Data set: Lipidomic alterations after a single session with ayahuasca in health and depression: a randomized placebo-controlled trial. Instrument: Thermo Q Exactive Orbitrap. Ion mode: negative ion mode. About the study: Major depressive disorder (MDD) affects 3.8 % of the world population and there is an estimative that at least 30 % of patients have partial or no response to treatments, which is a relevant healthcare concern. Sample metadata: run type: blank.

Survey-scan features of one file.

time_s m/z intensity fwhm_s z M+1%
460 223.0284 7.4e4 11 - -
460 111.0201 7.1e4 6 - -
460 149.0095 6.8e4 10 - -
461 469.8854 1.1e5 19 - -
461 375.2029 8.9e4 4 - -
462 147.9630 1.2e5 31 - -
462 295.9204 1.2e5 26 - -
462 385.9707 9.9e4 23 - -
462 360.0172 7.9e4 7 - -
462 140.9129 7.8e4 11 - -
462 355.9780 3.0e5 27 - -
462 270.8989 1.3e5 11 - -
463 391.9084 4.5e5 24 - -
463 346.8788 2.7e5 35 - -
463 223.7984 1.0e5 21 - -
463 229.1445 8.9e4 17 - -
463 216.9887 8.8e4 11 - -
464 190.8947 1.2e5 22 - -
464 209.0673 7.0e4 10 - -
464 131.0615 6.8e4 12 - -
464 299.1865 6.8e4 11 - -
465 312.8992 1.7e5 69 - -
465 131.0714 9.2e4 27 - -
465 141.0112 2.8e5 18 - -
465 348.8759 1.5e5 23 - -
465 336.8942 8.6e4 9 - -
466 433.9556 8.5e4 14 - -
466 697.9325 7.0e4 7 - -
467 805.4399 1.1e5 7 - -
467 365.8888 1.0e5 23 - -
467 237.9505 7.5e4 4 - -
467 406.9364 7.2e4 9 - -
468 334.8970 1.6e5 32 - -
468 356.9770 1.4e5 11 - -
468 352.9490 1.2e5 21 - -
468 197.9633 1.2e5 18 - -
468 159.1027 1.2e5 33 - -
468 393.9050 1.1e5 27 - -
468 316.9248 8.5e4 27 - -
468 347.1715 7.8e4 16 - -
468 301.1298 7.5e4 7 - -
468 233.9787 7.1e4 16 - -
468 140.9130 7.0e4 4 - -
468 209.9691 3.4e5 33 - -
468 256.9196 9.7e4 20 - -
468 173.0456 8.8e4 7 - -
468 171.0664 8.7e4 15 - -
468 217.0872 8.6e4 7 - -
469 641.3882 2.4e5 7 1 38
469 294.8885 1.5e5 64 - -
469 243.1603 8.5e4 21 - -
470 358.9504 8.0e4 18 - -
470 334.9931 7.6e4 21 - -
470 654.8092 7.0e4 5 - -
471 209.0045 1.1e5 40 - -
471 241.1809 9.9e4 71 - -
471 625.2373 8.6e4 11 - -
471 313.2387 6.8e4 13 - -
471 278.0008 2.9e5 38 - -
471 372.8658 9.2e4 21 - -
472 465.2635 1.4e5 10 - -
472 403.1970 9.6e4 26 - -
472 430.8359 9.2e4 28 - -
472 216.9886 8.3e4 7 - -
472 123.0565 8.1e4 18 - -
472 478.9339 7.1e4 13 - -
473 202.0297 1.4e5 7 - -
473 289.9088 1.3e5 24 - -
473 225.1134 8.3e4 52 - -
473 184.0980 8.2e4 11 - -
473 341.1965 7.6e4 13 - -
473 209.0672 6.9e4 7 - -
473 660.5541 6.9e4 6 - -
474 371.8685 1.3e5 36 - -
474 332.8841 9.0e4 12 - -
474 255.1242 1.1e5 13 - -
474 169.0172 9.2e4 28 - -
474 484.2646 8.9e4 4 - -
474 318.9955 8.6e4 24 - -
474 330.9472 7.7e4 23 - -
475 227.1291 1.2e5 13 - -
475 253.1446 8.3e4 10 - -
475 182.9887 8.0e4 6 - -
475 197.1184 7.0e4 5 - -
476 173.0456 1.2e5 4 - -
476 298.2469 9.0e4 24 - -
476 375.1663 8.8e4 16 - -
476 333.1556 8.6e4 7 - -
476 227.0927 8.4e4 5 - -
476 475.2540 6.9e4 5 - -
476 211.9313 6.9e4 12 - -
477 129.0194 1.0e5 31 - -
477 257.1032 1.0e5 19 - -
477 327.2541 1.1e5 25 - -
477 465.5713 1.0e5 18 - -
477 431.2284 9.8e4 16 - -
477 213.0771 9.6e4 10 - -
477 572.8051 9.1e4 27 - -
477 223.0282 7.8e4 4 - -
477 437.0257 7.2e4 7 - -
478 624.2362 1.5e5 19 - -
478 345.1557 1.0e5 16 - -
478 165.0409 9.1e4 19 - -
478 387.2758 8.7e4 6 - -
478 371.2081 8.4e4 5 - -
479 466.2658 7.2e4 7 - -
480 248.0802 1.7e5 21 - -
480 140.9726 1.1e5 6 - -
480 371.1706 9.5e4 16 - -
480 245.1031 8.9e4 9 - -
480 376.8917 7.5e4 9 - -
480 100.9337 7.4e4 7 - -
480 567.2248 3.2e5 29 1 36
480 197.9632 1.2e5 7 - -
480 168.0302 1.2e5 16 - -
480 621.2978 1.1e5 6 - -
480 625.2381 1.0e5 5 - -
480 287.0450 1.0e5 13 - -
481 763.5881 2.0e5 35 - -
481 490.8727 8.3e4 4 - -
481 331.1767 7.9e4 6 - -
482 351.2208 1.7e5 15 - -
482 449.0988 1.6e5 19 - -
482 157.0507 1.3e5 6 - -
482 187.1341 1.2e5 14 - -
482 453.2996 1.2e5 9 - -
482 122.0329 1.1e5 22 - -
482 503.2861 8.2e4 12 - -
482 301.0109 8.1e4 5 - -
482 211.0977 7.0e4 6 - -
483 271.2282 1.4e5 20 - -
483 141.0921 1.3e5 19 - -
483 438.2780 1.2e5 6 - -
483 415.2339 1.2e5 5 - -
483 789.6136 1.0e5 7 - -
483 494.8277 1.0e5 25 - -
483 209.0044 1.0e5 4 - -
483 687.5404 9.0e4 5 - -
483 241.0720 8.2e4 10 - -
483 548.2581 3.1e5 43 1 31
483 468.2471 2.4e5 7 - -
483 171.0201 1.3e5 8 - -
483 275.0264 1.2e5 47 - -
483 341.2702 1.1e5 14 - -
483 389.1823 1.0e5 10 - -
483 229.1081 9.4e4 23 - -
483 155.1078 9.1e4 31 - -
483 182.9886 8.4e4 6 - -
483 314.9164 7.2e4 27 - -
484 375.8943 1.3e5 41 - -
484 178.1238 1.2e5 22 - -
484 125.0432 1.1e5 35 - -
484 112.0016 9.2e4 41 - -
485 659.5506 3.6e5 18 1 47
485 141.0116 2.6e5 36 - -
485 259.1554 1.2e5 18 - -
485 563.2745 1.2e5 9 - -
485 445.2426 1.1e5 16 - -
485 403.2334 9.5e4 7 - -
485 405.2134 8.3e4 7 - -
485 425.0537 1.0e5 9 - -
485 747.5662 9.1e4 10 - -
485 598.2200 8.6e4 24 - -
485 323.2203 8.4e4 4 - -
485 303.1451 7.8e4 8 - -
486 842.5923 4.4e5 39 - -
486 687.5726 2.2e5 13 - -
486 301.0778 1.4e5 25 - -
486 201.0770 1.3e5 30 - -
486 227.0926 1.1e5 9 - -
486 149.0607 9.3e4 15 - -
487 517.2799 2.0e5 9 - -
487 280.2365 1.7e5 32 - -
487 731.4776 1.6e5 22 - -
487 452.0733 1.6e5 16 - -
487 557.2987 1.4e5 7 - -
487 358.9464 1.1e5 8 - -
487 175.0978 9.4e4 13 - -
488 685.6007 1.4e5 12 - -
488 246.9944 1.3e5 4 - -
488 543.3216 1.2e5 5 - -
488 116.6990 7.9e4 16 - -
488 621.2083 1.6e5 31 - -
488 818.5922 8.1e4 5 - -
489 843.5920 3.2e5 22 - -
489 241.1447 1.4e5 8 - -
489 378.0593 1.2e5 23 - -
490 563.2821 1.8e5 4 - -
490 681.5783 1.6e5 4 - -
490 282.2524 1.5e5 13 - -
490 243.1604 1.4e5 7 - -
490 538.9996 1.4e5 13 - -
490 241.1810 1.1e5 7 - -
490 298.2471 1.1e5 13 - -
491 412.8959 1.4e5 18 - -
491 285.0264 1.4e5 22 - -
491 192.1395 1.3e5 30 - -
491 301.1657 1.2e5 21 - -
491 245.9971 1.1e5 7 - -
491 789.6129 1.7e5 9 - -
492 336.9643 2.0e5 20 - -
492 421.2999 1.4e5 7 - -
492 276.9427 1.3e5 4 - -
492 275.0268 1.1e5 5 - -
492 495.3181 1.1e5 7 - -
492 174.9924 1.0e5 5 - -
493 141.0114 2.9e5 24 - -
493 517.3019 1.4e5 15 - -
493 793.5679 1.3e5 7 - -
493 173.0456 1.3e5 15 - -
493 415.1979 1.3e5 14 - -
493 200.1738 1.2e5 38 - -
493 178.1238 1.1e5 12 - -
493 468.5520 1.0e5 10 - -
494 465.5765 3.8e5 11 - -
494 468.2470 2.8e5 7 - -
494 472.2864 1.9e5 15 - -
494 299.1501 1.7e5 26 - -
494 318.9954 1.6e5 15 - -
494 298.1566 1.6e5 22 - -
494 113.0608 1.5e5 21 - -
494 141.0613 1.5e5 37 - -
494 437.0254 1.4e5 12 - -
494 599.2155 1.2e5 21 - -
494 337.3114 1.2e5 4 - -
494 171.0201 1.9e5 8 - -
494 537.4879 1.8e5 7 - -
494 300.0811 1.7e5 38 - -
494 141.0535 1.5e5 20 - -
494 440.2506 1.5e5 23 - -
494 158.9890 1.5e5 14 - -
494 592.3212 1.5e5 11 - -
494 229.0449 1.1e5 16 - -
494 178.0956 1.0e5 4 - -
495 597.2181 3.0e5 31 - -
495 431.3375 1.9e5 5 - -
495 257.1397 1.8e5 24 - -
495 438.2779 1.7e5 36 - -
495 257.2398 1.6e5 24 - -
495 173.0820 1.6e5 7 - -
495 407.2943 1.6e5 4 - -
495 157.0506 1.3e5 15 - -
495 299.1867 1.2e5 4 - -
495 264.9463 1.2e5 10 - -
495 256.9465 1.0e5 9 - -
496 509.3521 1.6e5 9 - -
496 717.4627 1.6e5 20 - -
496 371.1703 1.4e5 7 - -
496 434.9331 1.3e5 20 - -
496 173.1183 1.2e5 36 - -
496 300.2629 1.2e5 27 - -
496 192.1396 1.2e5 9 - -
496 224.9930 8.8e4 5 - -
496 354.0143 1.8e5 29 - -
496 140.9722 1.7e5 26 - -
496 466.0422 1.4e5 5 - -
496 283.1918 1.3e5 20 - -
496 561.4517 1.2e5 9 - -
496 243.1603 1.1e5 9 - -
497 663.3194 2.0e5 7 - -
497 466.4341 1.8e5 7 - -
497 329.1608 1.6e5 37 - -
497 693.3022 1.5e5 9 - -
497 479.2874 1.4e5 9 - -
497 397.3317 1.3e5 11 - -
498 377.0036 2.6e5 13 - -
498 217.0134 2.6e5 14 - -
498 271.1191 1.7e5 31 - -
498 691.3391 1.6e5 14 - -
498 357.1920 1.6e5 35 - -
498 148.9702 1.1e5 4 - -
498 117.0724 9.4e4 18 - -
499 253.2175 2.7e5 29 - -
499 532.2870 2.4e5 21 - -
499 245.9969 1.6e5 7 - -
499 418.9137 1.6e5 24 - -
499 415.2335 1.5e5 12 - -
499 217.1081 1.3e5 21 - -
499 345.1554 1.1e5 7 - -
499 465.4308 4.3e5 29 - -
499 597.2557 1.7e5 7 - -
499 509.3344 1.4e5 7 - -
499 461.2405 1.2e5 18 - -
500 381.3378 2.9e5 25 - -
500 209.9342 2.3e5 8 - -
500 248.0800 1.6e5 10 - -
500 270.2524 1.6e5 39 - -
500 401.2186 1.5e5 39 - -
500 221.0665 1.4e5 18 - -
500 330.8929 1.4e5 7 - -
500 648.5144 1.4e5 7 - -
500 253.1444 1.3e5 7 - -
501 298.1565 1.9e5 55 - -
501 474.8529 1.7e5 22 - -
501 301.1296 1.0e5 3 - -
502 203.0294 1.7e5 22 - -
502 241.1446 1.5e5 7 - -
502 298.2468 1.3e5 5 - -
502 343.1763 1.3e5 14 - -
502 200.1738 1.1e5 7 - -
502 522.2390 2.6e5 45 - -
502 446.2607 2.3e5 14 - -
502 180.0667 1.6e5 53 - -
502 127.0402 1.5e5 22 - -
503 521.2762 4.5e5 16 - -
503 492.2468 4.1e5 17 - -
503 846.6188 3.1e5 48 - -
503 776.6160 2.8e5 12 - -
503 778.5872 2.8e5 9 - -
503 215.0101 2.4e5 83 - -
503 285.2711 2.3e5 11 - -
503 417.3405 2.2e5 21 - -
503 336.9102 2.1e5 16 - -
503 301.1656 1.8e5 7 - -
503 793.5687 1.5e5 10 - -
503 495.3180 1.5e5 8 - -
503 285.2074 1.5e5 19 - -
503 529.2692 1.3e5 20 - -
503 173.0457 1.3e5 9 - -
503 447.3345 1.1e5 16 - -
504 487.2900 3.0e5 51 - -
504 217.0137 2.9e5 13 - -
504 551.3432 2.1e5 12 - -
504 224.9931 1.6e5 15 - -
504 465.5685 3.7e5 15 1 37
504 545.2839 3.7e5 9 - -
504 239.1291 2.6e5 7 - -
504 199.0457 2.3e5 9 - -
504 478.3255 2.0e5 10 - -
504 299.1501 1.9e5 6 - -
504 162.0197 1.9e5 20 - -
504 604.2529 1.8e5 13 - -
504 663.5297 1.4e5 8 - -
504 178.0955 1.4e5 5 - -
504 117.0724 1.1e5 6 - -
504 315.1812 1.1e5 7 - -
505 841.5787 2.1e5 20 - -
505 227.1653 1.9e5 7 - -
505 314.9807 1.7e5 7 - -
505 186.1137 1.7e5 8 - -
505 378.0596 1.5e5 15 - -
505 660.5538 1.5e5 10 - -
506 465.0338 4.0e5 9 - -
506 379.2523 2.4e5 54 - -
506 485.2137 2.2e5 47 - -
506 816.5763 2.1e5 35 - -
506 473.2828 1.8e5 19 - -
506 829.5451 1.4e5 7 - -
506 633.4940 1.3e5 15 - -
506 116.4533 1.1e5 32 - -
506 116.6989 8.9e4 6 - -
507 564.2375 2.5e5 6 - -
507 463.2936 2.3e5 49 - -
507 543.3217 2.2e5 17 - -
507 427.2154 2.1e5 5 - -
507 238.9896 2.0e5 22 - -
507 717.4624 1.9e5 4 - -
507 224.0234 1.8e5 22 - -
507 112.9824 1.7e5 11 - -
507 394.9816 1.6e5 5 - -
507 390.9151 1.3e5 6 - -
507 209.9342 1.2e5 8 - -
507 472.2865 1.2e5 6 - -
507 141.0532 1.2e5 6 - -
507 126.9873 1.2e5 11 - -
507 359.1528 2.5e5 4 - -
507 267.2330 2.0e5 40 - -
507 431.0302 1.7e5 29 - -
507 563.2834 1.5e5 11 - -
507 351.2208 1.5e5 9 - -
507 495.4424 1.4e5 6 - -
507 301.0782 1.1e5 11 - -
509 525.2507 3.9e5 6 - -
509 466.2656 2.2e5 6 - -
509 336.9643 2.1e5 14 - -
509 140.9723 1.8e5 48 - -
509 415.2332 1.6e5 6 - -
509 441.0186 1.6e5 15 - -
509 664.3209 1.4e5 4 - -
510 359.1713 2.5e5 23 - -
510 317.1606 2.2e5 16 - -
510 301.0107 1.5e5 16 - -
510 621.2091 1.4e5 6 - -
510 375.1666 1.3e5 9 - -
510 100.9337 1.2e5 5 - -
510 389.1818 1.1e5 6 - -
510 209.0046 1.8e5 9 - -
510 211.1341 1.7e5 82 - -
511 311.9019 1.5e5 9 - -
511 209.9692 1.4e5 8 - -
511 466.5836 1.2e5 8 - -
512 604.2529 2.1e5 7 - -
512 466.0396 1.8e5 26 - -
512 801.2643 1.7e5 9 - -
512 173.1183 1.4e5 6 - -
512 408.2866 1.6e5 7 - -
512 141.0922 1.3e5 4 - -
512 312.2990 1.1e5 4 - -
513 407.2656 3.4e5 13 - -
513 274.9621 2.3e5 14 - -
